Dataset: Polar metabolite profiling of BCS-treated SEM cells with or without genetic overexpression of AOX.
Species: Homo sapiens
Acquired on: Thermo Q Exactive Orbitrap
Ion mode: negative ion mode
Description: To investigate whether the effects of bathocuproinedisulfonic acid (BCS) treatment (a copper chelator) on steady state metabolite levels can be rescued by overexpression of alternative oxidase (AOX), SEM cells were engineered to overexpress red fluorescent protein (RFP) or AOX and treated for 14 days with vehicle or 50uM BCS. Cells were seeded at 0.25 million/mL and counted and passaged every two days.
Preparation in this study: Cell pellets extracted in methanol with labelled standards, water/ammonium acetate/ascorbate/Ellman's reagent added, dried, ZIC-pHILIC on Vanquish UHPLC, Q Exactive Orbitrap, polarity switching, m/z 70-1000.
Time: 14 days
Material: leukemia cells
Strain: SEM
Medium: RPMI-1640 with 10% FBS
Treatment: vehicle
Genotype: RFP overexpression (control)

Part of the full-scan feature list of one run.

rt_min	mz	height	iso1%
8.43	378.049	1.3e5	-
8.43	178.992	1.2e5	-
8.43	405.047	1.1e5	-
8.43	423.059	1.0e5	-
8.43	358.039	8.7e4	-
8.43	396.046	6.1e4	-
8.43	407.027	6.0e4	-
8.43	394.043	5.7e4	-
8.43	421.044	5.6e4	-
8.43	230.986	5.6e4	-
8.46	257.981	2.4e5	-
8.46	247.994	1.9e5	-
8.46	215.033	1.5e5	-
8.46	407.063	1.5e5	-
8.46	427.054	1.3e5	-
8.46	116.035	1.2e5	-
8.46	103.040	8.9e4	-
8.46	202.973	7.3e4	-
8.46	365.009	5.6e4	-
8.48	154.015	5.4e5	-
8.48	135.945	1.2e5	-
8.48	134.046	8.4e4	-
8.48	86.025	8.0e4	-
8.48	213.077	5.5e4	-
8.51	165.019	3.7e5	-
8.51	226.018	1.2e5	-
8.51	131.071	9.8e4	-
8.51	419.988	8.2e4	-
8.51	200.174	7.2e4	-
8.51	664.120	7.0e4	-
8.51	578.949	6.7e4	-
8.51	155.108	6.3e4	-
8.53	231.051	8.6e4	-
8.53	139.985	1.1e6	-
8.53	304.068	2.4e5	11
8.53	390.982	7.8e4	-
8.53	244.046	7.0e4	-
8.53	96.009	6.6e4	-
8.53	183.013	6.3e4	-
8.53	123.902	6.2e4	-
8.53	213.150	6.2e4	-
8.53	290.088	5.8e4	-
8.56	201.982	2.1e5	-
8.56	185.118	1.2e5	-
8.56	169.087	1.2e5	-
8.56	158.127	1.1e5	-
8.56	546.958	1.1e5	-
8.56	141.980	9.7e4	-
8.56	177.092	9.0e4	-
8.56	305.051	8.8e4	-
8.56	133.087	7.3e4	-
8.56	424.054	7.0e4	-
8.56	220.147	6.8e4	-
8.58	297.883	7.0e4	-
8.58	166.054	2.8e5	-
8.58	157.087	2.5e5	-
8.58	151.040	2.1e5	-
8.58	197.994	1.1e5	-
8.58	426.071	1.0e5	-
8.58	200.020	9.0e4	-
8.58	372.971	7.6e4	-
8.58	173.118	7.6e4	-
8.58	242.176	7.3e4	-
8.58	200.986	7.2e4	-
8.61	112.988	9.7e5	-
8.61	93.034	2.0e5	-
8.61	136.004	1.5e5	-
8.61	254.015	1.4e5	-
8.61	561.970	1.1e5	-
8.61	348.057	1.1e5	-
8.61	197.977	1.1e5	-
8.61	379.015	6.7e4	-
8.61	116.080	6.2e4	-
8.61	129.024	6.0e4	-
8.61	117.056	5.7e4	-
8.61	111.045	5.6e4	-
8.61	125.097	5.5e4	-
8.63	327.057	7.5e4	-
8.63	343.029	6.6e4	-
8.63	121.029	8.6e5	6
8.63	143.108	8.3e5	-
8.63	199.170	4.6e5	-
8.63	115.040	3.0e5	-
8.63	145.051	2.2e5	-
8.63	323.062	1.6e5	-
8.63	123.009	1.3e5	-
8.63	125.024	1.2e5	-
8.63	405.028	9.2e4	-
8.63	201.052	9.0e4	-
8.63	199.134	8.0e4	-
8.63	159.103	7.9e4	-
8.63	74.025	7.0e4	-
8.66	118.051	7.6e5	-
8.66	127.999	1.9e5	-
8.66	143.035	1.5e5	-
8.66	151.004	1.4e5	-
8.66	112.012	1.0e5	-
8.66	361.039	8.1e4	-
8.68	346.993	6.0e4	-
8.69	123.061	4.7e5	-
8.69	308.099	2.9e5	11
8.69	563.949	2.2e5	23
8.69	309.063	2.0e5	-
8.69	124.023	1.6e5	-
8.69	165.033	1.4e5	-
8.69	211.001	1.2e5	-
8.69	387.078	1.2e5	-
8.69	221.030	1.2e5	-
8.69	137.036	1.1e5	-
8.69	413.075	1.1e5	-
8.69	215.056	1.0e5	-
8.69	353.071	1.0e5	-
8.69	185.112	9.9e4	-
8.69	108.004	9.8e4	-
8.69	233.067	8.7e4	-
8.69	155.035	8.6e4	-
8.69	241.145	6.9e4	-
8.69	114.056	6.5e4	-
8.69	149.034	5.6e4	-
8.70	369.085	7.1e5	13
8.70	337.059	3.3e5	-
8.70	380.065	2.7e5	-
8.70	375.078	1.2e5	-
8.70	311.062	9.1e4	-
8.71	395.064	2.4e5	20
8.71	368.089	2.0e5	-
8.71	371.020	1.3e5	-
8.71	249.150	1.3e5	-
8.71	317.049	1.1e5	13
8.71	127.076	1.0e5	-
8.71	295.885	1.0e5	-
8.71	193.008	1.0e5	-
8.71	151.994	9.9e4	-
8.71	187.022	9.1e4	-
8.71	177.041	8.0e4	-
8.71	336.062	7.9e4	-
8.71	249.171	7.3e4	-
8.71	166.999	6.6e4	-
8.71	394.067	6.1e4	-
8.71	308.068	6.0e4	-
8.71	153.092	5.6e4	-
8.73	223.028	2.8e5	-
8.73	269.014	1.4e5	-
8.73	446.003	5.9e4	-
8.74	255.992	1.2e6	11
8.74	112.988	1.1e6	-
8.74	357.068	9.7e5	14
8.74	281.249	1.4e5	-
8.74	197.977	1.3e5	-
8.74	402.014	8.9e4	-
8.74	423.039	8.5e4	-
8.74	379.050	8.2e4	-
8.74	353.090	7.0e4	-
8.74	170.028	6.6e4	-
8.74	363.073	5.8e4	-
8.74	269.212	5.8e4	-
8.76	340.078	7.5e5	21
8.76	364.056	7.4e5	-
8.76	212.002	6.5e5	-
8.76	448.019	5.2e5	21
8.76	430.009	4.9e5	20
8.76	382.080	4.4e5	-
8.76	138.015	3.8e5	-
8.76	382.067	3.2e5	-
8.76	353.054	3.1e5	-
8.76	203.020	3.0e5	-
8.76	364.069	2.5e5	-
8.76	137.007	1.9e5	-
8.76	95.980	1.6e5	-
8.76	381.084	1.4e5	-
8.76	512.991	1.1e5	-
8.76	277.974	1.0e5	-
8.76	402.061	9.6e4	-
8.76	135.032	8.1e4	-
8.76	299.044	7.6e4	-
8.76	239.129	6.1e4	-
8.76	183.013	5.8e4	-
8.76	399.023	5.8e4	-
8.76	118.030	5.7e4	-
8.76	198.060	5.5e4	-
8.79	334.076	6.9e5	12
8.79	119.035	5.7e5	-
8.79	163.073	4.7e5	-
8.79	154.062	2.7e5	-
8.79	233.030	2.3e5	-
8.79	241.217	1.2e5	-
8.79	121.012	1.1e5	-
8.79	165.002	8.7e4	-
8.79	395.047	7.0e4	-
8.81	102.020	4.4e5	-
8.81	128.035	4.1e5	-
8.81	265.056	2.6e5	-
8.81	435.078	2.3e5	-
8.81	321.047	1.8e5	-
8.81	171.066	1.8e5	-
8.81	379.069	1.7e5	-
8.81	419.068	1.5e5	-
8.81	235.170	1.3e5	6
8.81	98.025	1.2e5	-
8.81	187.061	1.0e5	-
8.81	138.986	9.9e4	-
8.81	118.041	9.7e4	-
8.81	146.025	9.5e4	-
8.81	261.150	8.6e4	-
8.81	313.004	5.6e4	-
8.83	413.057	7.2e4	-
8.83	275.092	5.8e4	-
8.83	157.123	1.1e6	-
8.83	115.076	8.1e5	10
8.83	401.058	7.5e5	-
8.83	347.026	5.7e5	20
8.83	83.014	4.7e5	-
8.83	87.045	3.6e5	-
8.83	245.030	3.3e5	12
8.83	155.000	3.3e5	-
8.83	239.060	2.6e5	-
8.83	227.202	2.6e5	22
8.83	88.988	2.0e5	-
8.83	448.122	1.2e5	15
8.83	149.010	1.2e5	-
8.83	144.030	9.2e4	-
8.83	141.092	9.0e4	-
8.83	292.072	8.4e4	-
8.83	150.002	8.4e4	-
8.83	172.958	7.9e4	-
8.83	372.067	7.6e4	-
8.83	99.045	7.3e4	-
8.83	399.042	7.2e4	-
8.83	145.087	6.9e4	-
8.83	398.058	6.8e4	-
8.83	545.080	6.6e4	-
8.83	464.991	6.1e4	-
8.83	423.061	5.7e4	-
8.85	256.096	2.1e5	-
8.85	242.080	1.3e5	-
8.86	171.007	9.9e5	-
8.86	439.148	8.9e5	28
8.86	88.040	8.7e5	-
8.86	80.965	6.4e5	-
8.86	381.031	3.6e5	-
8.86	92.047	2.6e5	-
8.86	106.996	2.5e5	-
8.86	159.066	1.6e5	-
8.86	92.022	1.5e5	-
8.86	405.048	1.1e5	-
8.86	199.991	1.1e5	-
8.86	458.902	1.1e5	-
8.86	155.071	8.7e4	-
8.86	425.087	6.8e4	-
8.86	225.150	6.1e4	-
8.86	221.082	6.1e4	-
8.86	113.991	5.8e4	-
8.88	318.096	5.9e5	12
8.88	319.048	6.7e4	-
8.88	349.059	1.1e6	14
8.88	143.108	9.1e5	-
8.88	148.033	3.6e5	-
8.88	76.970	3.5e5	-
8.88	101.061	3.4e5	-
8.88	348.062	3.1e5	-
8.88	218.031	3.1e5	-
8.88	341.073	2.3e5	15
8.88	210.034	2.2e5	-
8.88	185.082	1.7e5	-
8.88	187.098	1.3e5	-
8.88	213.186	1.3e5	-
8.88	389.034	1.3e5	-
8.88	331.555	1.2e5	-
8.88	166.041	9.7e4	-
8.88	363.056	8.7e4	-
8.88	112.999	7.9e4	-
8.88	269.248	7.2e4	-
8.88	506.096	6.6e4	-
8.90	339.057	2.2e5	-
8.90	372.031	9.2e4	-
8.90	389.053	8.3e4	-
8.91	391.033	1.1e6	19
8.91	392.052	5.7e5	-
8.91	171.139	5.2e5	-
8.91	664.119	5.2e5	34
8.91	390.049	3.7e5	-
8.91	264.160	2.0e5	-
8.91	278.998	1.9e5	-
8.91	432.025	1.7e5	19
8.91	362.052	1.6e5	-
8.91	361.023	1.5e5	-
8.91	615.184	1.4e5	21
8.91	551.070	1.4e5	-
8.91	383.986	1.3e5	-
8.91	327.034	1.2e5	-
8.91	347.043	1.2e5	-
8.91	373.058	1.1e5	-
8.91	409.009	1.1e5	-
8.91	609.166	9.4e4	-
8.91	438.022	8.7e4	-
8.91	453.015	8.5e4	-
8.91	250.145	8.4e4	-
8.91	461.075	8.2e4	-
8.91	313.079	7.2e4	-
8.93	357.027	3.8e5	-
8.93	381.111	1.2e5	-
8.93	356.031	7.0e4	-
8.93	432.128	7.2e5	11
8.93	129.092	3.4e5	-
8.93	220.179	3.4e5	-
8.93	175.049	3.2e5	-
8.93	390.036	2.6e5	-
8.93	321.014	1.5e5	-
8.93	343.043	1.4e5	-
8.95	506.039	6.3e4	-
8.95	557.143	5.7e4	-
8.96	229.976	1.2e6	-
8.96	353.993	8.1e5	-
8.96	437.020	5.7e5	-
8.96	311.169	2.9e5	-
8.96	277.943	2.6e5	-
8.96	532.062	2.3e5	-
8.98	257.981	1.3e6	-
8.98	570.999	1.1e6	-
8.98	364.991	5.7e5	-
8.98	260.992	1.6e5	-
8.98	308.980	1.6e5	-
8.98	426.937	1.2e5	-
8.98	408.006	9.9e4	-
8.98	498.042	6.5e4	-
8.98	608.161	4.6e5	-
8.98	354.064	4.4e5	-
8.98	489.069	4.2e5	-
8.98	233.031	3.8e5	-
8.98	350.049	3.7e5	-
8.98	533.059	3.0e5	-
9.00	487.201	1.1e5	26
9.00	501.216	9.7e4	-
9.00	454.157	7.3e4	-
9.00	534.077	6.3e4	-
9.00	254.004	5.6e4	-
9.01	73.029	9.7e5	-
9.01	322.021	8.8e5	4
9.01	117.008	8.5e5	-
9.01	271.004	6.8e5	-
9.01	234.992	6.2e5	-
9.01	392.064	4.3e5	-
9.01	397.061	3.2e5	-
9.03	452.982	6.4e4	-
9.03	607.940	6.4e4	-
9.03	142.999	1.3e6	-
9.03	354.995	3.4e5	-
9.06	157.014	8.3e5	-
9.06	407.012	6.0e5	-
9.06	72.993	4.7e5	-
9.06	256.236	4.6e5	-
9.06	302.036	4.1e5	-
9.06	381.981	3.8e5	-
9.06	293.176	3.8e5	-
9.06	377.042	3.7e5	-
9.06	366.068	3.2e5	-
9.08	456.086	5.5e5	-
9.08	499.051	3.0e5	-
9.10	394.017	1.1e5	-
9.11	83.014	1.1e6	-
9.11	570.999	7.6e5	-
9.11	364.991	5.5e5	4
9.11	426.937	4.3e5	-
9.13	393.013	1.2e6	-
9.13	389.013	9.6e5	-
9.15	351.103	2.5e5	-
9.16	361.048	1.0e6	-
9.16	88.012	9.3e5	-
9.16	522.088	4.2e5	11
9.16	337.996	3.7e5	-
9.16	377.046	3.4e5	-
9.17	351.012	2.6e5	-
9.18	346.057	5.2e5	-
9.18	550.059	3.5e5	-
9.23	570.998	7.8e5	-
9.23	257.981	4.1e5	-
9.25	386.113	7.0e4	-
9.25	117.008	7.7e5	-
9.25	549.058	6.3e5	-
9.25	155.000	4.7e5	-
9.25	390.016	3.4e5	-
9.28	540.053	4.5e5	-
9.30	272.089	4.0e5	-
9.33	161.009	5.0e5	-
9.33	557.058	4.7e5	-
9.33	535.075	4.2e5	-
9.33	662.104	2.9e5	-
9.33	376.005	2.9e5	24
9.35	533.060	7.9e5	-
9.35	426.937	5.7e5	-
9.35	539.025	3.2e5	-
9.35	551.068	2.3e5	16
9.35	357.027	2.0e5	-
9.35	321.001	6.7e4	-
9.35	330.981	6.3e4	-
9.35	131.046	1.1e6	-
9.35	176.020	1.1e6	-
9.35	571.054	5.2e5	-
9.35	565.037	5.1e5	12
9.35	371.066	2.8e5	-
